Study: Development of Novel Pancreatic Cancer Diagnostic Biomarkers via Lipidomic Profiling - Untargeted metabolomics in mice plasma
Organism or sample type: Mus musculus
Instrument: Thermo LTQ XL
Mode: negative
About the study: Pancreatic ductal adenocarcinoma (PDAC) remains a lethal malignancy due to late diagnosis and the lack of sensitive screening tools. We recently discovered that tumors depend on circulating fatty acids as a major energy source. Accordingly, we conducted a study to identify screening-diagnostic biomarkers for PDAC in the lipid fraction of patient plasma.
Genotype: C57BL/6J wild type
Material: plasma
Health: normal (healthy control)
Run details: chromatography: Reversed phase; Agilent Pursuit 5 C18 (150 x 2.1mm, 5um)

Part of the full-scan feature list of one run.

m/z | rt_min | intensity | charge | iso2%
154.9 | 1.02 | 1.3e5 | - | -
160.8 | 1.05 | 7.5e5 | - | -
162.8 | 1.05 | 7.0e5 | - | -
215.0 | 1.07 | 2.1e6 | - | -
217.0 | 1.07 | 6.5e5 | - | -
124.0 | 1.07 | 4.6e5 | - | -
150.9 | 1.07 | 2.7e5 | - | -
152.9 | 1.07 | 2.6e5 | - | -
268.8 | 1.08 | 4.2e5 | - | -
266.8 | 1.08 | 2.6e5 | - | -
270.8 | 1.08 | 2.5e5 | - | -
210.8 | 1.08 | 1.8e5 | - | -
276.8 | 1.09 | 2.0e5 | - | -
92.9 | 1.10 | 2.5e5 | - | -
278.8 | 1.11 | 2.6e5 | - | -
249.1 | 1.12 | 5.3e5 | - | -
286.9 | 1.12 | 2.5e5 | - | -
288.9 | 1.12 | 2.1e5 | - | -
218.9 | 1.12 | 1.7e5 | - | -
179.1 | 1.17 | 5.7e5 | - | -
228.9 | 1.17 | 2.6e5 | - | -
105.0 | 1.17 | 2.9e5 | - | -
113.0 | 1.17 | 2.6e5 | - | -
101.0 | 1.17 | 2.5e5 | - | -
89.0 | 1.17 | 2.4e5 | - | -
119.0 | 1.17 | 1.8e5 | - | -
170.9 | 1.21 | 1.9e5 | - | -
161.0 | 1.21 | 1.7e5 | - | -
113.0 | 1.25 | 1.3e6 | - | -
103.0 | 1.25 | 7.9e5 | - | -
238.9 | 1.25 | 4.5e5 | - | -
306.9 | 1.25 | 3.2e5 | - | -
181.0 | 1.26 | 2.7e5 | - | -
316.9 | 1.26 | 2.2e5 | - | -
293.0 | 1.27 | 1.7e5 | - | -
157.0 | 1.27 | 1.1e6 | - | -
201.0 | 1.28 | 3.3e5 | - | -
147.0 | 1.29 | 5.8e5 | - | -
149.0 | 1.29 | 2.1e5 | - | -
296.9 | 1.30 | 2.5e5 | - | -
298.9 | 1.30 | 1.6e5 | - | -
286.9 | 1.31 | 2.2e5 | - | -
420.2 | 1.32 | 2.7e5 | - | -
410.2 | 1.32 | 2.6e5 | - | -
288.9 | 1.32 | 2.2e5 | - | -
218.9 | 1.32 | 1.8e5 | - | -
278.8 | 1.33 | 2.6e5 | - | -
276.9 | 1.33 | 2.0e5 | - | -
220.9 | 1.33 | 1.7e5 | - | -
187.0 | 1.34 | 8.6e5 | - | -
92.9 | 1.34 | 2.4e5 | - | -
114.1 | 1.35 | 1.6e6 | - | -
249.1 | 1.36 | 1.7e6 | - | -
270.8 | 1.37 | 2.8e5 | - | -
223.1 | 1.38 | 2.5e5 | - | -
189.1 | 1.38 | 2.5e5 | - | -
268.8 | 1.39 | 4.6e5 | - | -
94.9 | 1.39 | 4.3e5 | - | -
164.8 | 1.39 | 3.6e5 | - | -
266.8 | 1.39 | 2.9e5 | - | -
152.9 | 1.39 | 2.8e5 | - | -
150.9 | 1.39 | 2.7e5 | - | -
210.8 | 1.39 | 2.1e5 | - | -
208.8 | 1.39 | 1.5e5 | - | -
160.8 | 1.39 | 1.1e6 | - | -
162.8 | 1.39 | 1.1e6 | - | -
283.1 | 1.44 | 2.4e5 | - | -
148.0 | 1.44 | 1.4e5 | - | -
251.1 | 1.47 | 9.6e5 | - | -
338.1 | 1.47 | 2.6e5 | - | -
217.1 | 1.49 | 8.3e5 | - | -
173.1 | 1.49 | 6.0e5 | - | -
116.1 | 1.49 | 5.0e5 | - | -
174.0 | 1.49 | 2.1e5 | - | -
203.1 | 1.49 | 1.7e5 | - | -
231.1 | 1.58 | 1.3e6 | 1 | -
130.1 | 1.58 | 1.1e6 | - | -
187.1 | 1.58 | 8.5e5 | - | -
164.1 | 1.58 | 5.8e5 | - | -
188.0 | 1.58 | 3.3e5 | - | -
221.1 | 1.58 | 2.5e5 | - | -
117.0 | 1.58 | 2.0e5 | - | -
265.1 | 1.59 | 2.8e6 | 1 | -
299.1 | 1.59 | 8.4e5 | - | -
323.1 | 1.59 | 2.9e5 | - | -
152.9 | 1.68 | 1.4e5 | - | -
150.9 | 1.68 | 1.4e5 | - | -
268.8 | 1.68 | 1.1e5 | - | -
410.2 | 1.73 | 1.7e6 | 1 | -
412.2 | 1.73 | 5.4e5 | 1 | -
420.2 | 1.74 | 9.5e5 | 1 | -
154.9 | 1.75 | 1.6e5 | - | -
156.9 | 1.75 | 1.1e5 | - | -
374.2 | 1.76 | 6.8e5 | 1 | -
297.2 | 1.81 | 1.6e5 | - | -
235.2 | 1.82 | 8.6e4 | - | -
270.8 | 1.91 | 5.5e4 | - | -
266.8 | 1.91 | 4.9e4 | - | -
158.9 | 1.92 | 8.4e4 | - | -
293.2 | 2.04 | 1.1e6 | 1 | -
